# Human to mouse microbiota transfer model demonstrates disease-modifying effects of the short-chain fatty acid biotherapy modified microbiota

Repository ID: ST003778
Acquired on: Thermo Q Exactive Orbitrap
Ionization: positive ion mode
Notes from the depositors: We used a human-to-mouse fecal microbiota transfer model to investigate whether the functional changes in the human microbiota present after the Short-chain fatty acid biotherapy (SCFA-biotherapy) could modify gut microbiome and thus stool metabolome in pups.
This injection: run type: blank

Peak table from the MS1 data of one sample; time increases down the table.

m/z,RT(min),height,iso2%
261.121,4.65,2.0e5,-
383.296,4.65,1.9e5,-
215.139,4.65,1.9e5,-
232.155,4.65,1.7e5,-
226.108,4.65,1.6e5,-
220.155,4.65,1.6e5,-
245.139,4.65,1.5e5,-
193.123,4.65,1.4e5,-
159.102,4.65,1.4e5,-
210.113,4.65,1.4e5,-
242.175,4.65,1.4e5,-
169.086,4.67,2.6e5,-
253.155,4.67,2.4e5,-
143.107,4.67,1.9e5,-
273.182,4.67,1.6e5,-
127.087,4.67,1.5e5,-
164.107,4.67,1.4e5,-
197.129,4.67,1.4e5,-
154.123,4.67,1.2e5,-
243.159,4.67,1.2e5,-
174.113,4.68,3.7e5,-
394.190,4.68,2.0e5,-
211.108,4.68,1.5e5,-
251.165,4.68,1.4e5,-
187.145,4.68,1.3e5,-
271.093,4.68,1.2e5,-
137.071,4.68,1.1e5,-
354.243,4.68,1.0e5,-
342.134,4.70,2.1e5,-
88.076,4.71,3.2e5,-
207.180,4.71,2.4e5,-
227.199,4.71,2.0e5,-
148.097,4.71,1.5e5,-
192.183,4.71,1.1e5,-
245.151,4.71,9.1e4,-
200.129,4.73,1.6e5,-
208.191,4.73,1.4e5,-
266.173,4.73,1.3e5,-
186.113,4.73,1.3e5,-
113.071,4.73,1.3e5,-
680.474,4.73,1.3e5,-
164.067,4.73,1.2e5,-
155.118,4.74,2.4e5,-
290.885,4.74,1.9e5,-
155.071,4.74,1.6e5,-
171.121,4.74,1.5e5,-
179.129,4.74,1.2e5,-
151.091,4.74,1.1e5,-
236.138,4.74,1.1e5,-
309.204,4.74,8.6e4,-
197.118,4.76,1.1e5,-
170.082,4.77,1.9e5,-
486.866,4.77,1.5e5,-
158.097,4.77,1.3e5,-
235.913,4.77,1.3e5,-
275.222,4.77,1.2e5,-
124.040,4.77,9.3e4,-
250.178,4.77,8.5e4,-
378.359,4.79,1.1e5,-
224.150,4.79,1.0e5,-
127.087,4.79,9.1e4,-
103.956,4.81,1.8e5,-
173.166,4.81,1.2e5,-
132.965,4.81,1.1e5,-
256.264,4.81,9.9e4,-
242.187,4.81,9.8e4,-
114.096,4.82,1.4e5,-
275.235,4.82,1.2e5,-
115.076,4.82,1.1e5,-
221.140,4.82,1.1e5,-
123.081,4.84,1.5e5,-
212.033,4.84,1.4e5,-
199.133,4.84,1.4e5,-
431.385,4.84,1.0e5,-
117.091,4.85,3.4e5,-
165.091,4.85,1.8e5,-
138.055,4.85,1.0e5,-
186.075,4.85,1.0e5,-
610.866,4.85,9.3e4,-
163.112,4.87,1.1e5,-
268.191,4.87,9.6e4,-
220.133,4.87,9.6e4,-
218.139,4.88,3.0e5,-
261.218,4.88,2.6e5,-
150.121,4.88,1.3e5,-
150.092,4.88,1.1e5,-
227.129,4.88,9.8e4,-
232.119,4.88,9.3e4,-
227.166,4.90,3.5e5,-
266.184,4.90,1.9e5,-
223.155,4.90,1.8e5,-
388.254,4.90,1.7e5,-
264.181,4.90,1.3e5,-
162.124,4.90,1.0e5,-
93.307,4.91,2.6e5,-
173.118,4.91,2.6e5,-
210.150,4.91,2.2e5,-
246.134,4.91,1.7e5,-
182.155,4.91,1.6e5,-
187.097,4.91,1.6e5,-
327.202,4.91,1.4e5,-
276.182,4.91,1.4e5,-
496.300,4.91,1.3e5,-
390.314,4.91,1.3e5,-
200.119,4.91,1.3e5,-
144.977,4.91,1.3e5,-
114.055,4.91,1.2e5,-
190.144,4.91,1.2e5,-
509.277,4.91,1.2e5,-
172.153,4.91,1.0e5,-
250.052,4.93,2.9e5,-
172.097,4.93,2.5e5,-
243.198,4.93,1.7e5,-
308.569,4.93,1.5e5,-
111.044,4.93,1.4e5,-
150.055,4.93,1.4e5,-
358.919,4.93,1.3e5,-
218.102,4.93,1.2e5,-
157.086,4.93,1.2e5,-
159.150,4.93,1.0e5,-
173.129,4.93,9.4e4,-
202.119,4.93,9.0e4,-
193.072,4.93,8.7e4,-
188.092,4.93,8.6e4,-
158.082,4.94,2.5e5,-
204.124,4.94,2.1e5,-
212.117,4.94,1.9e5,-
111.056,4.94,1.5e5,-
203.956,4.94,1.3e5,-
694.847,4.94,9.8e4,-
255.098,4.96,2.9e5,-
166.050,4.96,2.7e5,-
160.097,4.96,2.6e5,-
233.187,4.96,2.3e5,-
142.117,4.96,2.0e5,-
89.071,4.96,1.7e5,-
396.218,4.96,1.6e5,-
305.161,4.96,1.5e5,-
221.140,4.96,1.4e5,-
245.186,4.96,1.2e5,-
201.103,4.96,1.2e5,-
202.108,4.96,1.1e5,-
252.159,4.96,1.1e5,-
129.066,4.96,9.3e4,-
225.147,4.97,4.0e5,-
118.065,4.97,2.8e5,-
142.087,4.97,2.7e5,-
193.096,4.97,2.2e5,-
214.101,4.97,2.2e5,-
376.242,4.97,2.0e5,-
297.145,4.97,2.0e5,-
296.052,4.97,1.5e5,-
357.145,4.97,1.5e5,-
226.937,4.97,1.3e5,-
195.066,4.97,1.3e5,-
697.523,4.97,1.3e5,-
284.181,4.97,1.2e5,-
256.164,4.97,1.2e5,-
213.124,4.97,1.2e5,-
192.124,4.97,1.1e5,-
231.134,4.97,9.0e4,-
182.118,4.97,8.5e4,-
156.102,4.99,2.6e5,-
274.140,4.99,2.5e5,-
164.067,4.99,2.1e5,-
186.945,4.99,2.0e5,-
161.071,4.99,1.6e5,-
259.166,4.99,1.5e5,-
100.112,4.99,1.4e5,-
292.909,4.99,1.4e5,-
184.061,4.99,1.3e5,-
198.077,4.99,1.3e5,-
200.129,4.99,1.3e5,-
226.107,4.99,1.2e5,-
154.123,4.99,1.2e5,-
272.113,4.99,9.9e4,-
179.129,4.99,9.1e4,-
284.868,4.99,8.9e4,-
348.773,5.01,4.1e5,-
389.813,5.01,3.0e5,-
144.066,5.01,1.8e5,-
209.103,5.01,1.4e5,-
235.913,5.01,1.2e5,-
228.135,5.01,1.1e5,-
261.132,5.01,1.0e5,-
180.087,5.02,2.2e5,-
240.124,5.02,1.8e5,-
129.139,5.02,1.5e5,-
186.075,5.02,1.2e5,-
127.087,5.02,1.2e5,-
216.138,5.02,1.0e5,-
138.055,5.02,9.1e4,-
172.117,5.04,2.7e5,-
130.967,5.04,2.0e5,-
96.957,5.04,1.9e5,-
148.097,5.04,1.6e5,-
137.984,5.04,1.6e5,-
156.991,5.04,1.5e5,-
144.102,5.04,1.4e5,-
152.107,5.04,1.1e5,-
126.092,5.04,1.1e5,-
564.836,5.04,9.6e4,-
139.076,5.04,9.0e4,-
175.119,5.05,1.9e5,-
130.050,5.05,1.2e5,-
148.040,5.05,1.0e5,-
226.130,5.05,9.4e4,-
102.128,5.05,8.2e4,-
198.124,5.07,1.0e5,-
127.112,5.07,9.5e4,-
227.140,5.07,8.7e4,-
546.795,5.07,8.3e4,-
169.098,5.08,2.6e5,-
449.193,5.08,1.9e5,-
145.986,5.08,1.7e5,-
319.140,5.08,1.7e5,-
212.062,5.08,1.3e5,-
114.078,5.08,1.2e5,-
197.129,5.08,1.1e5,-
179.064,5.08,1.1e5,-
147.984,5.08,9.1e4,-
214.154,5.08,8.6e4,-
152.071,5.10,1.4e5,-
410.338,5.10,1.2e5,-
180.045,5.10,8.5e4,-
116.107,5.11,2.8e5,-
269.129,5.11,1.3e5,-
356.856,5.11,1.2e5,-
103.054,5.11,8.4e4,-
268.191,5.11,8.3e4,-
233.915,5.15,1.5e5,-
164.107,5.15,1.0e5,-
125.071,5.15,9.7e4,-
220.155,5.15,9.6e4,-
231.134,5.15,9.1e4,-
494.285,5.18,2.4e5,-
186.186,5.18,9.1e4,-
202.108,5.18,8.6e4,-
173.108,5.18,8.6e4,-
334.866,5.19,1.1e5,-
215.123,5.19,1.0e5,-
203.109,5.21,1.0e5,-
155.129,5.21,9.2e4,-
116.071,5.24,3.1e5,-
124.040,5.24,1.2e5,-
272.113,5.24,1.0e5,-
154.087,5.25,1.7e5,-
252.109,5.25,9.8e4,-
219.114,5.25,9.3e4,-
114.066,5.27,1.4e5,-
89.060,5.29,2.6e5,-
254.103,5.29,1.5e5,-
132.965,5.29,1.1e5,-
344.228,5.29,9.2e4,-
150.092,5.29,9.1e4,-
100.039,5.30,1.1e5,-
114.083,5.30,9.4e4,-
153.102,5.30,9.3e4,-
198.113,5.32,8.3e4,-
188.104,5.33,1.4e5,-
127.087,5.33,1.1e5,-
362.024,5.33,1.0e5,-
208.134,5.33,8.6e4,-
509.277,5.36,1.0e5,-
129.066,5.36,9.2e4,-
694.849,5.38,1.0e5,-
235.081,5.38,8.7e4,-
120.973,5.39,9.0e4,-
212.057,5.41,8.9e4,-
320.092,5.44,1.2e5,-
142.050,5.44,1.1e5,-
210.170,5.44,1.0e5,-
209.140,5.44,9.0e4,-
154.098,5.46,9.1e4,-
148.040,5.47,1.0e5,-
168.069,5.47,9.8e4,-
294.219,5.47,8.7e4,-
120.102,5.47,8.5e4,-
125.108,5.49,9.5e4,-
132.113,5.49,8.9e4,-
180.045,5.49,8.6e4,-
256.129,5.50,3.5e5,-
95.061,5.50,2.2e5,-
198.149,5.50,1.0e5,-
129.957,5.50,9.9e4,-
143.082,5.52,9.7e4,-
455.351,5.52,9.7e4,-
220.155,5.52,8.3e4,-
226.108,5.53,1.0e5,-
185.129,5.55,4.0e5,-
130.098,5.55,3.5e5,-
308.886,5.55,2.3e5,-
146.166,5.55,1.9e5,-
288.094,5.55,1.3e5,-
132.066,5.55,1.1e5,-
114.100,5.55,9.8e4,-
480.822,5.55,9.0e4,-
414.851,5.55,8.7e4,-
499.329,5.56,1.4e5,-
440.831,5.56,1.2e5,-
162.077,5.58,2.8e5,-
114.079,5.58,1.0e5,-
202.145,5.58,9.0e4,-
254.187,5.60,2.1e5,-
212.129,5.60,1.5e5,-
546.796,5.60,1.2e5,-
334.867,5.60,1.1e5,-
156.077,5.60,1.0e5,-
315.182,5.60,8.7e4,-
139.095,5.61,4.0e5,-
100.076,5.61,3.6e5,-
471.353,5.61,2.7e5,-
431.182,5.61,1.5e5,-
212.112,5.61,1.1e5,-
202.069,5.61,9.8e4,-
232.130,5.61,8.3e4,-
374.858,5.63,2.3e5,-
212.063,5.63,1.3e5,-
239.106,5.63,1.2e5,-
162.124,5.63,1.2e5,-
268.191,5.63,8.5e4,-
138.055,5.63,8.2e4,-
293.161,5.64,2.7e5,-
166.089,5.64,2.6e5,-
129.103,5.64,1.1e5,-
114.083,5.64,1.1e5,-
168.069,5.64,9.2e4,-
90.091,5.66,1.3e5,-
139.051,5.67,2.6e5,-
464.884,5.67,1.9e5,-
315.134,5.67,1.0e5,-
126.092,5.67,1.0e5,-
173.103,5.67,1.0e5,-
285.124,5.67,9.0e4,-
124.076,5.69,2.4e5,-
304.177,5.69,9.9e4,-
208.939,5.71,8.4e4,-
114.083,5.72,1.1e5,-
396.848,5.75,9.1e4,-
212.068,5.77,9.6e4,-
447.177,5.78,8.4e4,-
158.092,5.81,1.1e5,-
263.082,5.83,3.4e5,-
116.017,5.83,1.6e5,-
486.868,5.83,1.5e5,-
380.901,5.85,2.6e5,-
424.865,5.85,1.4e5,-
542.857,5.88,8.9e4,-
380.875,5.91,2.5e5,-
184.145,5.92,1.5e5,-
632.849,6.03,1.4e5,-
334.875,6.03,9.4e4,-
228.269,6.06,2.8e5,-
178.135,6.10,1.7e5,-
114.078,6.10,9.1e4,-
212.150,6.11,3.4e5,-
402.883,6.11,2.0e5,-
446.847,6.11,1.8e5,-
570.848,6.11,9.4e4,-
548.867,6.13,1.7e5,-
117.102,6.13,1.3e5,-
114.101,6.13,1.0e5,-
166.090,6.14,1.7e5,-
526.884,6.17,2.4e5,-
114.106,6.17,1.1e5,-
212.129,6.25,9.2e4,-
275.224,6.27,2.9e5,-
170.129,6.36,1.3e5,-
296.919,6.39,4.0e5,-
166.087,6.41,1.1e5,-
800.814,6.41,8.3e4,-
243.186,6.44,1.1e5,-
138.116,6.46,2.7e5,-
241.167,6.46,9.9e4,-
610.866,6.55,1.1e5,-
131.163,6.57,1.0e5,-
212.149,6.61,1.1e5,-
152.129,6.65,1.4e5,-
115.095,6.66,2.2e5,-
252.929,6.82,2.1e5,-
166.087,6.87,1.3e5,-
128.950,6.88,1.4e5,-
274.936,6.95,9.8e4,-
106.972,7.09,1.0e5,-
188.071,7.23,1.1e5,-
213.932,7.31,8.9e4,-
234.186,7.33,2.3e5,-
226.905,7.33,1.1e5,-
88.076,7.36,3.1e5,-
168.069,7.36,1.0e5,-
253.924,7.37,1.8e5,-
310.202,7.37,9.7e4,-
384.222,7.39,1.3e5,-
125.071,7.39,1.2e5,-
131.082,7.39,9.3e4,-
186.913,7.43,8.3e4,-
497.338,7.45,3.7e5,-
436.343,7.45,1.1e5,-
149.082,7.45,1.0e5,-
275.176,7.45,9.2e4,-
